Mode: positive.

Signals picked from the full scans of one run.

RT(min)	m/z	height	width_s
3.32	252.103	7.2e2	4
3.32	550.031	6.7e2	3
3.32	414.155	6.5e2	3
3.32	202.121	5.1e2	2
3.32	234.095	2.1e2	3
3.32	308.025	1.7e2	4
3.32	467.067	1.3e2	4
3.32	381.135	1.0e2	3
3.33	369.105	3.0e2	4
3.33	548.026	2.1e2	4
3.34	504.980	7.8e2	5
3.34	130.062	6.1e2	5
3.34	207.055	5.2e2	4
3.34	508.975	1.2e2	5
3.34	422.015	1.1e2	3
3.35	502.978	1.2e2	3
3.49	186.966	1.5e2	7
3.49	757.212	3.5e2	3
3.50	138.978	1.2e2	141
3.61	461.054	1.8e2	3
3.61	427.113	1.7e2	2
3.61	458.043	1.5e2	2
3.61	231.025	1.4e2	3
3.62	507.062	1.3e2	3
3.68	741.214	4.9e3	3
3.68	595.157	1.7e3	3
3.68	433.105	1.1e3	3
3.68	797.136	3.7e2	3
3.68	651.079	2.3e2	3
3.68	769.166	2.3e2	2
3.68	530.055	1.9e2	3
3.68	763.197	1.4e2	2
3.68	843.142	1.3e2	3
3.68	794.128	1.2e2	3
3.69	744.234	1.3e2	4
3.74	479.987	1.8e2	3
3.76	207.061	1.1e2	3
3.81	456.142	1.0e2	3
3.82	332.019	3.3e2	3
3.82	328.025	1.2e2	2
3.83	331.028	1.1e2	3
3.86	334.011	1.1e2	3
3.87	160.072	6.3e2	3
3.87	534.990	6.0e2	3
3.87	399.114	5.2e2	3
3.87	536.987	3.3e2	3
3.87	237.065	3.1e2	3
3.87	532.987	1.1e2	4
3.91	741.219	1.7e2	2
3.93	611.153	3.6e2	3
3.94	111.017	1.2e2	20
4.05	480.162	2.1e2	3
4.10	172.093	3.3e2	4
4.11	218.101	1.0e2	5
4.13	480.164	1.3e2	4
4.15	164.018	1.8e2	3
4.18	186.968	1.1e2	4
4.19	235.625	4.5e2	3
4.19	235.545	3.1e2	2
4.19	237.183	1.6e2	4
4.20	595.153	5.7e3	3
4.20	433.105	7.9e2	3
4.20	623.112	2.8e2	2
4.20	697.081	2.5e2	4
4.20	489.023	1.8e2	3
4.20	1245.246	1.5e2	3
4.20	648.071	1.5e2	3
4.20	699.077	1.2e2	3
4.20	617.141	1.2e2	4
4.25	449.102	1.3e2	3
4.27	625.168	1.9e2	3
4.30	741.217	1.2e2	4
4.41	160.043	2.1e2	3
4.41	206.079	1.9e2	4
4.42	383.137	1.1e3	3
4.42	365.110	1.8e2	4
4.42	233.088	1.3e2	4
4.42	223.104	1.2e2	3
4.43	186.968	1.2e2	9
4.46	534.990	1.3e2	3
4.54	528.053	1.8e2	4
4.54	694.122	1.5e2	4
4.54	632.074	1.2e2	4
4.55	434.111	1.3e3	3
4.55	530.053	7.0e2	4
4.55	676.112	6.0e2	3
4.55	1067.190	2.9e2	2
4.55	571.078	2.8e2	5
4.55	681.092	2.6e2	3
4.55	1214.250	2.5e2	2
4.55	601.148	2.3e2	3
4.55	717.136	2.2e2	3
4.55	287.050	2.0e2	3
4.55	1791.415	1.6e2	2
4.55	674.107	1.6e2	3
4.55	921.134	1.5e2	2
4.55	617.120	1.4e2	3
4.55	573.075	1.3e2	4
4.55	1793.418	1.2e2	2
4.55	1064.181	1.1e2	3
4.55	918.121	1.1e2	2
4.56	579.158	6.4e3	4
4.72	346.995	4.3e2	3
4.72	348.989	2.2e2	3
4.74	355.114	1.3e2	3
4.77	141.960	1.0e2	7
4.82	903.142	1.1e2	3
4.83	737.080	1.8e3	3
4.83	1077.160	6.0e2	3
4.83	353.011	4.2e2	4
4.83	1079.158	3.2e2	3
4.83	396.031	3.2e2	5
4.83	175.037	2.6e2	3
4.83	703.141	2.0e2	3
4.83	1075.157	1.7e2	3
4.83	647.123	1.5e2	2
4.83	323.068	1.3e2	2
4.83	415.974	1.3e2	6
4.83	730.077	1.2e2	4
4.84	207.051	1.9e3	2
4.84	394.036	6.6e2	4
4.84	208.066	6.3e2	4
4.84	340.071	6.3e2	4
4.84	225.072	4.9e2	3
4.84	438.026	4.6e2	4
4.84	735.079	3.5e2	3
4.84	363.063	3.2e2	3
4.84	396.036	2.9e2	5
4.84	341.079	2.7e2	3
4.84	319.024	2.7e2	4
4.84	379.037	2.1e2	3
4.84	339.066	2.0e2	4
4.84	436.020	1.4e2	4
4.84	207.484	1.1e2	2
4.84	207.410	1.1e2	2
4.84	398.018	1.1e2	4
4.85	231.972	3.5e2	7
4.85	233.968	1.5e2	6
4.90	182.187	3.5e2	3
4.91	207.057	1.4e3	4
4.91	395.006	2.0e2	3
4.91	363.063	1.9e2	3
4.91	379.038	1.4e2	3
4.91	358.107	1.3e2	4
4.91	730.074	1.1e2	3
4.91	396.998	1.1e3	2
4.91	737.078	9.8e2	3
4.91	436.012	2.0e2	3
4.91	435.020	1.5e2	6
4.91	741.077	1.3e2	3
4.91	339.064	1.2e2	3
4.93	350.109	1.2e3	3
4.93	574.030	9.4e2	3
4.93	571.023	1.2e2	3
4.93	572.027	1.2e2	3
4.94	178.027	1.2e3	2
4.94	114.033	9.1e2	3
4.94	279.956	4.8e2	3
4.94	205.989	3.8e2	3
4.94	160.040	3.5e2	3
4.94	180.030	2.3e2	4
4.94	206.987	2.2e2	3
4.94	456.983	1.9e2	3
4.94	119.051	1.7e2	4
4.94	200.016	1.6e2	3
4.94	234.967	1.1e2	5
4.95	179.037	2.1e2	4
4.95	281.954	2.1e2	5
4.95	161.951	1.8e2	4
4.95	458.982	1.1e2	2
4.95	446.954	1.1e2	4
4.96	119.054	1.3e2	5
4.96	235.966	1.1e2	4
5.02	138.979	1.3e2	51
5.08	184.984	1.6e2	542
5.17	145.954	1.1e2	463
5.24	186.969	1.2e2	13
5.30	115.963	3.7e2	634
5.46	158.961	1.4e2	115
5.51	130.065	1.1e2	3
5.54	140.952	1.0e2	8
5.62	186.973	1.1e2	12
5.63	140.952	1.2e2	110
5.63	202.124	1.2e2	3
5.63	688.241	1.1e2	4
5.76	117.960	1.8e2	595
5.82	192.049	3.4e2	3
5.93	635.268	1.1e2	4
5.97	325.103	2.4e2	3
5.97	355.114	2.4e2	4
5.97	337.103	1.4e2	3
5.98	337.106	1.2e2	4
6.19	140.990	1.0e2	9
6.23	342.260	2.1e2	3
6.95	140.990	1.0e2	8
7.09	163.037	3.1e2	4
7.32	226.177	1.1e2	4
7.47	220.168	1.9e2	4
7.47	277.237	1.2e2	5
7.48	220.170	1.6e2	4
7.53	220.081	1.9e2	5
7.59	140.953	1.1e2	32
8.02	138.979	1.5e2	498
8.19	477.224	1.9e3	11
8.31	234.095	3.1e2	11
8.57	147.933	1.1e2	159
8.99	177.054	1.4e2	18
9.01	177.052	1.4e2	9
9.10	481.663	1.1e2	23
9.25	288.286	2.5e2	22
9.46	316.282	1.3e2	19
9.92	209.188	1.2e2	27
10.06	337.232	1.9e2	27
10.17	253.213	1.4e2	23
10.46	518.322	1.2e2	20
10.51	112.015	2.1e2	11
10.61	147.933	1.0e2	126
11.20	478.289	1.9e2	21
11.25	520.336	2.6e2	22
11.38	112.015	2.4e2	10
11.54	397.380	1.0e2	26
11.59	397.383	1.1e2	8
11.64	243.883	1.0e2	59
11.76	397.379	1.1e2	38
11.82	454.290	1.3e2	16
11.85	100.011	1.3e2	534
11.86	111.017	5.0e2	31
11.86	100.507	4.9e2	549
11.87	140.985	1.1e2	4
11.90	496.336	2.6e2	30
12.14	140.989	1.1e2	6
12.40	335.254	2.6e2	36
12.40	503.166	1.2e2	36
12.42	447.247	1.3e2	18
12.64	447.247	1.1e2	8
12.65	149.022	2.1e2	29
12.79	447.245	1.0e2	10
12.80	243.882	1.2e2	75
12.86	149.931	1.1e2	14
13.03	147.933	1.0e2	18
13.16	353.264	3.3e2	22
13.32	243.882	1.2e2	32
13.48	182.961	1.2e2	198
13.50	639.280	1.0e2	31
13.61	243.881	1.2e2	19
13.65	280.258	1.1e2	4
13.70	280.260	1.0e2	12
13.79	243.883	1.2e2	66
13.86	633.414	1.0e2	10
14.04	279.228	3.0e2	15
14.16	355.279	2.5e2	16
14.16	383.250	1.4e2	14
14.17	633.410	3.4e2	6
14.17	617.414	3.1e2	12
14.17	573.389	1.1e2	12
14.18	633.412	3.3e2	14
14.18	600.411	3.0e2	9
14.19	616.407	3.2e2	13
14.19	599.406	3.2e2	12
14.19	615.401	2.6e2	13
14.22	634.414	1.7e2	14
14.32	263.234	1.7e2	12
14.38	449.260	1.2e2	6
14.42	338.273	1.0e2	11
14.54	256.261	1.2e2	14
14.58	337.269	4.5e2	75
14.58	449.262	1.7e2	72
14.58	505.182	1.3e2	36
14.60	617.414	1.9e2	11
14.61	615.397	1.1e2	6
14.61	616.407	1.3e2	13
14.61	338.275	1.2e2	29
14.62	599.408	1.5e2	12
14.63	615.404	1.1e2	10
14.64	600.413	1.4e2	10
14.66	431.251	2.0e2	77
14.67	262.947	7.6e2	9
14.68	262.634	8.0e2	5
14.68	262.841	2.1e2	9
14.69	263.247	2.1e3	13
14.69	262.722	1.3e3	5
14.69	263.735	7.9e2	9
14.69	264.260	5.4e2	12
14.69	222.181	2.8e2	11
14.69	264.735	2.7e2	9
14.69	264.193	2.2e2	9
14.69	264.538	1.9e2	9
14.69	263.954	1.4e2	5
14.70	263.079	6.8e2	9
14.70	264.075	5.9e2	9
14.70	310.237	1.7e2	12
14.70	264.864	1.1e2	9
14.72	263.625	5.0e2	10
14.72	277.239	3.8e2	12
14.72	278.246	1.8e2	11
14.73	262.630	1.3e3	5
14.74	220.162	1.1e3	12
14.74	221.172	5.4e2	12
14.74	261.241	5.3e2	12
14.74	292.226	2.5e2	11
14.83	282.272	1.3e3	13
14.83	270.275	1.0e2	6
14.85	283.279	3.8e2	12
14.88	505.185	1.0e2	28
14.92	263.236	1.9e2	8
14.92	609.265	1.6e2	9
14.93	281.246	1.1e2	4
14.94	748.472	1.6e2	10
14.94	337.164	1.0e2	9
15.00	654.261	2.5e2	9
15.00	676.184	1.1e2	8
15.00	669.252	3.8e2	9
15.00	635.248	1.6e2	10
15.00	622.539	1.0e2	3
15.01	621.242	1.2e4	8
15.01	1241.528	1.2e3	8
15.01	655.271	2.3e2	9
15.01	1240.520	1.7e2	9
15.01	685.247	1.5e2	9
15.02	622.268	7.7e3	9
15.02	671.267	2.6e2	10
15.02	687.259	2.5e2	9
15.02	621.858	2.2e2	8
15.02	623.038	1.9e2	7
15.02	638.265	1.7e2	9
15.02	1263.517	1.7e2	7
15.02	703.258	1.6e2	8
15.03	622.851	2.5e2	8
15.03	687.266	2.3e2	9
15.03	677.189	2.1e2	9
15.03	625.268	1.7e2	10
15.03	679.184	1.0e2	10
15.04	620.255	3.2e3	11
15.04	653.258	5.0e2	9
15.04	636.254	1.9e2	10
15.04	622.002	1.4e2	5
15.05	637.261	3.9e2	9
15.05	623.542	1.9e2	8
15.05	623.855	1.6e2	4
15.05	624.561	1.3e2	3
15.05	659.226	2.8e2	9
15.05	623.048	1.8e2	7
15.05	331.280	1.5e2	10
15.05	689.273	1.2e2	9
15.05	190.000	1.1e2	10
15.05	314.276	1.1e2	10
15.06	643.249	9.9e2	10
15.06	313.268	4.7e2	10
15.08	111.017	3.7e2	34
15.10	115.964	1.2e2	32
15.11	338.272	1.0e2	32
15.15	636.419	1.5e2	11
15.15	472.242	1.0e2	11
15.16	471.243	3.3e2	45
15.16	243.881	1.0e2	19
15.21	669.286	2.0e2	8
15.22	589.240	4.7e2	8
15.27	593.269	2.1e3	8
15.28	592.263	5.7e2	8
15.28	276.265	1.7e2	7
15.29	773.512	3.5e2	30
15.29	768.554	2.0e2	32
15.29	589.473	1.8e2	17
15.31	112.015	1.4e2	18
15.34	786.488	3.2e2	8
15.36	487.217	1.1e2	21
15.40	785.478	1.2e2	10
15.45	271.270	3.1e2	8
15.54	774.510	1.3e2	12
15.55	633.410	1.3e2	8
15.56	474.309	1.6e2	6
15.56	317.207	1.2e2	7
15.57	617.418	2.4e2	7
15.58	600.414	1.2e2	7
15.58	618.419	1.1e2	7
15.58	181.120	1.0e2	7
15.59	599.406	1.1e2	8
15.60	383.253	1.1e2	9
15.62	800.532	3.4e2	12
15.62	816.509	1.1e2	13
15.63	615.493	4.1e2	12
15.63	383.326	1.5e2	7
15.65	794.575	4.0e2	12
15.65	801.538	1.1e2	5
15.66	799.529	6.6e2	11
15.66	815.505	2.1e2	12
15.66	616.495	1.9e2	13
15.67	669.287	2.2e2	6
15.69	668.283	1.2e2	5
15.71	782.570	1.1e2	4
15.73	637.260	1.1e2	5
15.77	293.242	4.5e2	6
15.77	785.474	1.1e2	9
15.82	738.537	1.5e2	4
15.87	716.562	2.9e2	11
15.91	738.544	2.1e2	9
15.93	284.291	3.5e2	7
15.93	554.510	1.4e2	12
15.93	717.568	1.1e2	5
15.95	633.410	1.0e2	6
